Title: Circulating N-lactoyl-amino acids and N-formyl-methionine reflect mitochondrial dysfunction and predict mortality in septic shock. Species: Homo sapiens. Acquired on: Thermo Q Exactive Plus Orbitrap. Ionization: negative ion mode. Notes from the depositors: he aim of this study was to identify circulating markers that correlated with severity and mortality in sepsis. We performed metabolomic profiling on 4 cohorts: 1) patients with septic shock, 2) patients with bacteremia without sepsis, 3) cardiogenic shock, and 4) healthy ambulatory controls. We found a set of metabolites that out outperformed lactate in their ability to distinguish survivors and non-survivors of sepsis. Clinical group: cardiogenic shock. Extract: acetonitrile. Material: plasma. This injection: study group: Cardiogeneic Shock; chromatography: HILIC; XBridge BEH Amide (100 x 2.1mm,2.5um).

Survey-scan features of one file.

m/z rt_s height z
235.073 236 6.4e4 -
442.677 236 5.9e4 -
87.020 236 5.9e4 -
444.674 236 5.5e4 -
166.861 236 5.3e4 -
424.074 236 5.0e4 -
132.020 236 3.9e4 -
502.633 236 3.8e4 -
191.020 237 8.1e5 1
99.046 237 6.3e5 -
160.062 237 5.3e5 -
377.093 237 4.4e5 1
325.081 237 1.5e5 -
279.099 237 9.9e4 -
184.062 237 7.1e4 -
196.038 237 4.1e4 -
170.833 237 4.0e4 -
228.814 237 3.7e4 -
170.057 237 3.6e4 -
201.054 238 7.5e5 1
232.976 238 3.8e5 -
326.089 238 9.0e4 -
130.957 238 8.1e4 -
273.092 238 7.7e4 -
180.013 238 7.5e4 -
172.098 238 7.4e4 -
309.056 238 7.0e4 -
329.923 238 5.9e4 -
258.921 238 5.8e4 -
357.121 238 4.0e4 -
329.153 238 3.9e4 -
400.693 238 3.5e4 -
131.071 240 2.2e5 -
173.004 240 1.2e5 -
561.035 240 1.2e5 -
230.997 240 1.2e5 -
187.061 240 1.2e5 -
563.032 240 8.5e4 -
127.001 240 8.0e4 -
269.051 240 5.3e4 -
175.001 240 4.7e4 -
239.129 240 3.7e4 -
187.073 241 1.8e5 -
273.108 241 1.7e5 -
209.013 241 1.0e5 -
343.140 241 6.3e4 -
185.022 241 5.7e4 -
143.021 241 3.7e4 -
227.104 242 4.6e5 -
155.002 242 4.3e5 -
239.060 243 7.0e5 1
525.059 243 4.4e5 -
147.030 243 4.2e5 -
260.057 243 2.7e5 -
443.157 243 2.2e5 1
182.032 243 2.1e5 -
204.080 243 1.5e5 -
285.086 243 1.3e5 -
489.110 243 1.2e5 -
371.105 243 1.1e5 -
336.971 243 6.6e4 -
84.951 244 7.5e5 -
116.051 244 5.0e5 -
137.024 244 5.0e5 -
165.019 244 4.3e5 -
319.000 244 4.2e5 -
274.003 244 4.2e5 -
320.997 244 4.0e5 -
487.113 244 3.8e5 -
400.098 244 3.4e5 -
349.017 244 3.4e5 -
270.976 244 3.2e5 -
541.266 244 3.1e5 -
326.644 244 2.9e5 -
376.959 244 2.7e5 -
407.173 244 2.5e5 -
378.956 244 2.1e5 -
230.013 244 1.6e5 -
142.066 244 1.5e5 -
545.072 244 1.4e5 -
238.055 244 1.2e5 -
235.045 244 1.2e5 -
192.998 244 1.2e5 -
305.009 244 1.1e5 -
158.061 244 8.2e4 -
131.035 246 6.3e5 -
291.996 246 4.2e5 -
397.088 246 2.9e5 -
273.986 246 2.7e5 -
367.151 246 2.2e5 -
303.011 246 1.8e5 -
164.001 246 1.7e5 -
250.073 246 1.4e5 -
334.974 246 1.4e5 -
283.119 246 1.2e5 -
142.910 246 1.1e5 -
322.994 246 1.1e5 -
287.990 246 1.1e5 -
283.012 246 9.9e4 -
434.917 246 9.1e4 -
442.142 246 8.3e4 -
179.056 247 7.8e5 -
207.058 247 7.8e5 -
87.045 247 6.5e5 -
185.076 247 5.0e5 -
71.014 247 5.0e5 -
93.039 247 5.0e5 -
74.024 247 4.2e5 -
119.947 247 3.2e5 -
279.012 247 2.9e5 -
424.151 247 2.7e5 -
343.067 247 2.2e5 -
339.056 247 2.2e5 -
283.030 247 2.1e5 -
342.066 247 2.0e5 -
153.042 247 1.7e5 -
286.022 247 1.3e5 -
380.953 247 1.2e5 -
291.000 247 1.1e5 -
367.105 247 9.7e4 -
115.921 247 9.2e4 -
304.012 247 8.0e4 -
269.088 247 7.8e4 -
148.991 247 7.5e4 -
134.047 247 6.8e4 -
115.020 248 5.8e5 -
171.028 248 5.7e5 -
174.038 248 5.6e5 -
118.031 248 5.2e5 -
328.140 248 4.4e5 -
351.110 248 3.7e5 -
335.116 248 3.7e5 -
356.070 248 3.4e5 -
288.986 248 3.4e5 -
276.077 248 3.2e5 1
146.061 248 3.0e5 -
427.161 248 2.7e5 -
246.075 248 2.1e5 -
195.066 248 2.0e5 -
327.652 248 1.7e5 -
176.002 248 1.6e5 -
117.034 248 1.4e5 -
259.013 248 1.4e5 -
350.114 248 1.2e5 -
399.114 248 1.0e5 -
276.084 248 1.0e5 -
334.119 248 1.0e5 -
338.060 248 9.3e4 -
402.124 248 8.9e4 -
125.001 248 8.3e4 -
220.022 248 8.0e4 -
438.911 248 6.9e4 -
304.033 248 6.8e4 -
334.044 248 5.5e4 -
160.040 249 5.3e5 -
279.099 249 5.0e5 -
205.078 249 4.8e5 -
117.056 249 4.5e5 -
144.046 249 3.9e5 -
328.152 249 3.4e5 -
204.030 249 2.9e5 -
359.081 249 2.9e5 -
591.319 249 2.5e5 -
149.993 249 2.1e5 -
391.028 249 1.8e5 -
222.030 249 1.6e5 -
209.067 249 1.5e5 -
309.085 249 1.3e5 -
273.075 249 1.0e5 -
269.979 249 9.8e4 -
284.095 249 7.5e4 -
135.045 249 7.4e4 -
202.068 250 3.8e5 -
303.019 250 3.1e5 -
627.376 250 2.0e5 -
262.986 250 1.9e5 -
99.020 250 1.5e5 -
167.932 250 1.1e5 -
265.036 250 7.8e4 -
229.145 250 5.9e4 -
148.980 250 5.7e4 -
109.041 251 1.1e5 -
157.087 251 9.0e4 -
179.842 251 7.5e4 -
193.816 253 6.9e5 -
164.836 253 4.1e5 -
279.088 253 3.0e5 -
255.822 253 1.8e5 -
257.819 253 1.6e5 -
222.078 253 1.3e5 -
289.037 253 8.6e4 -
158.847 253 8.4e4 -
97.030 253 6.5e4 -
110.036 253 4.6e4 -
159.077 254 7.4e5 -
133.051 254 6.3e5 -
98.949 254 5.7e5 -
244.094 254 5.2e5 -
280.071 254 5.0e5 1
589.303 254 3.5e5 1
